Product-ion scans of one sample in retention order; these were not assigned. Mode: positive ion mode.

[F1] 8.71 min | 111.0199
strong (>30%): 87.9987 100.0147 100.0903

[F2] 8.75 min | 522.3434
strong (>30%): 217.1101 227.1973 262.8658 283.3009 340.8336 473.8031 519.2828 522.3406
medium (5-30%): 107.0843 223.0562

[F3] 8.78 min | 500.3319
strong (>30%): 228.9567 285.8111 300.8769 307.2996 322.8599 420.8291 452.7971 481.7768 497.9933 500.3348

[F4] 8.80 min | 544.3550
strong (>30%): 183.1829 531.3426 544.3611
medium (5-30%): 196.1352 227.2013 374.1366 487.3391 532.3818 541.3572 541.5268

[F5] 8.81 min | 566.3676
strong (>30%): 282.2771 310.3126
medium (5-30%): 256.2728 281.2846 309.3251 311.3326 342.7654 479.3292 499.7540 566.3682

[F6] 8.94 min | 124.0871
strong (>30%): 124.0870
weak (<5%): 83.0611

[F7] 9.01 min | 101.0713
strong (>30%): 101.0704
medium (5-30%): 88.0221

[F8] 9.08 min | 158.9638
strong (>30%): 90.9772
medium (5-30%): 158.9635

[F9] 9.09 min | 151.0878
strong (>30%): 110.0720

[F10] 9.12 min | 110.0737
strong (>30%): 99.5112 110.0718

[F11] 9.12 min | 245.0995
strong (>30%): 245.1018
medium (5-30%): 107.9665 206.1070

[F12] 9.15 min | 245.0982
strong (>30%): 124.0881 245.0979
medium (5-30%): 90.9761 184.1322 202.1003

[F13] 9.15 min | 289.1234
strong (>30%): 289.1236
medium (5-30%): 162.9079 219.9373 241.9185 287.0699 287.1137 287.1596

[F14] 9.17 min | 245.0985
strong (>30%): 245.1008
medium (5-30%): 107.9669 176.1099

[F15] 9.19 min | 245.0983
strong (>30%): 158.9647 245.1006
medium (5-30%): 124.0902 176.9741 183.1481 198.9657 203.1294 227.9401
weak (<5%): 183.2319

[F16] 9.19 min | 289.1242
strong (>30%): 289.1210
medium (5-30%): 184.8914 242.8533 270.1579 287.1315

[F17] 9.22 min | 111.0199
strong (>30%): 110.0716 111.0928
medium (5-30%): 111.0592

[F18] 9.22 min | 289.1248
strong (>30%): 289.1274
medium (5-30%): 90.9870 222.9030 242.9128 245.1287 252.8644 281.8954

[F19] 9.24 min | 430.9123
strong (>30%): 226.9543 278.9083 282.8703 294.9394 295.0014 296.1660 300.8910 362.9239 368.8732 429.3081

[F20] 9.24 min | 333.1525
strong (>30%): 331.2117 333.1541
medium (5-30%): 330.9502 331.1678

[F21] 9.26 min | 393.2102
strong (>30%): 393.2072
medium (5-30%): 158.9577 190.8998 222.9097 226.9553 235.0226 240.9266 278.9018 391.2512
weak (<5%): 116.0266

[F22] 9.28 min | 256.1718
strong (>30%): 90.9789 213.2467 239.1445 254.2508
medium (5-30%): 242.9181

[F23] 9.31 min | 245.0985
strong (>30%): 245.0971
medium (5-30%): 124.0881 158.9699 184.8893 203.1250 206.1358 226.1338

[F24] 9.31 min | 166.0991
strong (>30%): 124.0879
medium (5-30%): 147.9298 148.0585

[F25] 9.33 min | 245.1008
strong (>30%): 245.0989
medium (5-30%): 90.9760 107.9691 204.1215

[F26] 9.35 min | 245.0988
strong (>30%): 245.0991
medium (5-30%): 187.0970
weak (<5%): 222.0723

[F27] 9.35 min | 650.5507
strong (>30%): 650.5511
medium (5-30%): 215.1768 231.2061 262.8648 334.2691 400.8449 402.3275 412.2296 602.7928 604.8497

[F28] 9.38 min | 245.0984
strong (>30%): 245.0993
medium (5-30%): 161.1244 176.0636 228.1152

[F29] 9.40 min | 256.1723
strong (>30%): 239.1490 256.1751
medium (5-30%): 217.1215 240.1520
weak (<5%): 133.0853

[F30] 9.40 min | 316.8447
strong (>30%): 315.1777
medium (5-30%): 190.9035 261.1321

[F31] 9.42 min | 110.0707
strong (>30%): 110.0728
medium (5-30%): 109.0788 109.1004

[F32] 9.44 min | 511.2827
strong (>30%): 142.9389 160.9497
medium (5-30%): 240.9217 284.8492 290.8835 398.8620 469.3682 508.3906 509.4588 511.2830

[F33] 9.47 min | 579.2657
strong (>30%): 164.9233
medium (5-30%): 81.0700 123.0545 142.9402 165.9188 210.9216 211.9290 258.9366 262.8945 579.2646

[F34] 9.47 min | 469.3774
strong (>30%): 469.3761
medium (5-30%): 90.9764 248.9238 287.1796 303.0715 380.8293 400.9529 402.0316 420.8914 451.3379

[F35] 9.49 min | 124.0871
strong (>30%): 124.0872
weak (<5%): 107.0606

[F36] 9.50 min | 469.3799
strong (>30%): 469.3793
medium (5-30%): 107.9669 158.9838 173.0332 275.0880 287.1706 301.0027 380.8205 422.7895 467.3699

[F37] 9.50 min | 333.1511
strong (>30%): 204.9785 331.2086 333.1552
medium (5-30%): 80.9483 107.9639 203.2375
weak (<5%): 263.9736

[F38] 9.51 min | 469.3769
strong (>30%): 422.7901 469.3771
medium (5-30%): 195.0118 304.8507 335.2251 361.1795 362.8248 420.7899 420.8218 460.3054

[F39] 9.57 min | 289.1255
strong (>30%): 82.9451 164.0303 206.0875 289.1260
medium (5-30%): 220.9168 224.9000 243.8449 271.0824 287.1491

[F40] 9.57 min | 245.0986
strong (>30%): 245.1005
medium (5-30%): 107.0593 124.0824 243.1193
weak (<5%): 147.0285

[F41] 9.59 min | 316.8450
strong (>30%): 261.1302 262.1367 315.1835
medium (5-30%): 255.1454 271.1509

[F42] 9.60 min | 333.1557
strong (>30%): 331.1993 331.2364 333.1528
medium (5-30%): 149.0612 218.9257 273.1356 298.8708 306.0858 311.1229 331.1316

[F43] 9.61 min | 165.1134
strong (>30%): 165.1143
medium (5-30%): 84.0581 96.9222

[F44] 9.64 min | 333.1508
strong (>30%): 333.1552
medium (5-30%): 318.1427 330.9171 331.1021 331.1755 331.2101
weak (<5%): 285.0380

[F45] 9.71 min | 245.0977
strong (>30%): 245.1005
medium (5-30%): 108.9474 124.0822 163.0984 175.9536 179.9019 185.0981
weak (<5%): 158.9634

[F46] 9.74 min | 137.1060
strong (>30%): 136.0857 137.1098
medium (5-30%): 136.0478 137.0887

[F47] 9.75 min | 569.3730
strong (>30%): 569.3802
medium (5-30%): 133.0881 140.0782 268.2567 276.8259 390.8686 434.8719 498.9616 526.4055 566.9078

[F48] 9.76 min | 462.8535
strong (>30%): 158.9663 210.9140 226.9509
medium (5-30%): 280.8719 293.1773 294.9351 315.1836 325.2441 364.1171 378.3050

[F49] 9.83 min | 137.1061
strong (>30%): 137.1085
medium (5-30%): 136.0805

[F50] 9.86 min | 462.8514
strong (>30%): 158.9613 226.9492 461.3464
medium (5-30%): 191.0295 227.9526 301.8865 326.9463 375.2896 393.8708 398.8096

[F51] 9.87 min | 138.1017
strong (>30%): 96.0784 97.0847 138.1001

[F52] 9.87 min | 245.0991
strong (>30%): 245.0956
medium (5-30%): 90.9774 107.9626 183.1031
weak (<5%): 243.1208

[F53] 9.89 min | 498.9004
strong (>30%): 158.9682 226.9565 233.9164 390.8651 436.8615 438.8426
medium (5-30%): 300.8977 322.8714 356.0146 496.5810

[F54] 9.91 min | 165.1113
strong (>30%): 108.0450 109.9210 124.0876 149.0653

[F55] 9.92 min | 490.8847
strong (>30%): 222.9131 240.9167 241.9155 308.9064 310.9295 360.8525 376.8896 398.8794 418.8638 444.8818

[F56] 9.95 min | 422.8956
strong (>30%): 216.9246 222.9080 240.9169 308.9059 360.8529
medium (5-30%): 218.9399 241.9165 280.9127 309.9091 376.8983

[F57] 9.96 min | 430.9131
strong (>30%): 158.9643 226.9482
medium (5-30%): 90.9845 294.9422 303.8655 311.2837 365.3605 379.0075 400.8865 404.8217

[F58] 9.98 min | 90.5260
strong (>30%): 88.0236
medium (5-30%): 79.0190 88.5263 90.5233
weak (<5%): 79.5183 82.2566

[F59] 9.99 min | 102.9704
strong (>30%): 84.9597 102.9694
medium (5-30%): 79.0193 88.0228 97.0296

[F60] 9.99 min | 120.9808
strong (>30%): 84.9598 102.9700 120.9806

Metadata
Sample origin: Homo sapiens
Instrument: maXis
Material: facial skin swab
Clinical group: healthy
Method: C18 reverse phase, ESI positive, maXis
Extract: ethanol-water 1:1
Project: Shiseido skin samples
